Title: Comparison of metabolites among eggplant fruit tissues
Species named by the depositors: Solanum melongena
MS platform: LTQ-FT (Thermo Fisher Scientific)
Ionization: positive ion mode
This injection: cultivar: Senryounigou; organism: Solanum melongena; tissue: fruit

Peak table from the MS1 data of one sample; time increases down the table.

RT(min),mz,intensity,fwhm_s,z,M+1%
37.85,810.894,9.1e2,29,-,-
37.85,117.589,8.4e2,15,-,-
37.90,714.483,1.7e3,34,-,-
37.90,763.532,1.5e3,22,-,-
37.90,522.304,1.5e3,18,-,-
37.90,440.278,1.5e3,10,-,-
37.90,810.850,1.2e3,48,-,-
37.90,626.280,1.0e3,41,-,-
37.94,611.286,9.7e2,15,-,-
37.98,551.341,6.8e2,18,-,-
38.02,1123.707,2.4e3,14,-,-
38.02,518.295,1.8e3,17,1,40
38.02,1102.789,1.5e3,51,-,-
38.02,745.523,1.3e3,17,-,-
38.02,687.494,1.3e3,20,-,-
38.06,518.287,2.5e3,17,-,-
38.06,519.339,2.2e3,12,-,-
38.06,259.158,1.7e3,14,-,-
38.06,714.439,1.4e3,145,-,-
38.06,1118.599,1.3e3,72,-,-
38.06,714.457,1.2e3,100,-,-
38.06,518.362,1.1e3,17,-,-
38.06,1124.512,8.4e2,27,-,-
38.10,259.160,2.3e3,14,-,-
38.10,519.309,1.5e3,17,-,-
38.10,1120.697,1.3e3,24,-,-
38.10,1123.584,1.1e3,32,-,-
38.10,709.501,9.2e2,10,-,-
38.10,117.589,5.4e2,26,-,-
38.14,532.329,2.8e3,14,-,-
38.14,515.341,2.4e3,10,-,-
38.14,745.486,1.3e3,44,-,-
38.18,515.332,2.7e3,12,-,-
38.18,497.328,2.4e3,10,-,-
38.18,353.269,2.3e3,10,-,-
38.18,532.310,1.9e3,10,-,-
38.18,687.496,1.7e3,29,-,-
38.18,532.362,1.4e3,10,-,-
38.18,497.301,1.3e3,14,-,-
38.18,378.050,9.7e2,27,-,-
38.18,715.494,9.6e2,34,-,-
38.18,811.464,7.2e2,21,-,-
38.22,992.608,1.7e3,12,-,-
38.22,304.641,1.4e3,187,-,-
38.22,1133.830,9.8e2,32,-,-
38.22,709.446,8.5e2,12,-,-
38.26,1133.706,1.2e3,17,-,-
38.26,614.343,1.0e3,14,-,-
38.26,559.341,1.0e3,44,-,-
38.26,625.290,1.0e3,52,-,-
38.26,1102.642,8.6e2,21,-,-
38.26,609.217,6.8e2,19,-,-
38.30,597.279,2.6e3,16,1,30
38.30,597.319,2.0e3,16,-,-
38.30,716.514,1.7e3,62,-,-
38.30,188.017,9.9e2,34,-,-
38.30,478.229,7.0e2,16,-,-
38.34,579.294,2.8e3,19,1,56
38.34,479.280,2.7e3,16,-,-
38.34,239.145,2.6e3,11,-,-
38.34,955.578,2.6e3,9,-,-
38.34,510.356,1.8e3,31,-,-
38.34,377.028,6.4e2,30,-,-
38.38,478.325,1.4e3,16,-,-
38.38,597.268,1.2e3,21,-,-
38.42,1147.759,1.6e3,107,-,-
38.42,380.022,1.4e3,33,-,-
38.42,614.305,8.9e2,19,-,-
38.45,1118.637,2.2e3,186,-,-
38.45,376.019,2.0e3,50,-,-
38.45,266.232,1.9e3,41,-,-
38.45,1104.710,1.7e3,65,-,-
38.45,739.488,1.3e3,17,-,-
38.45,249.206,1.2e3,77,-,-
38.45,1124.740,1.2e3,42,-,-
38.45,783.575,1.1e3,75,-,-
38.45,738.585,9.8e2,23,-,-
38.45,686.457,8.5e2,20,-,-
38.49,714.474,1.6e3,96,-,-
38.49,1118.855,1.2e3,62,-,-
38.49,810.349,1.0e3,129,-,-
38.49,744.487,9.9e2,25,-,-
38.49,235.167,5.8e2,32,-,-
38.54,304.645,7.3e2,36,-,-
38.54,610.235,6.4e2,22,-,-
38.58,380.023,1.3e3,34,-,-
38.62,714.485,1.2e3,45,-,-
38.67,609.229,1.4e3,40,-,-
38.67,811.374,1.0e3,76,-,-
38.67,685.449,1.0e3,60,-,-
38.67,626.280,9.1e2,11,-,-
38.67,309.998,8.9e2,19,-,-
38.67,747.507,8.5e2,21,-,-
38.67,756.515,6.7e2,29,-,-
38.71,745.485,1.3e3,58,-,-
38.71,1102.829,7.8e2,52,-,-
38.71,1103.757,5.5e2,18,-,-
38.76,698.433,2.0e3,11,-,-
38.76,551.854,1.3e3,48,-,-
38.76,1132.791,1.1e3,28,-,-
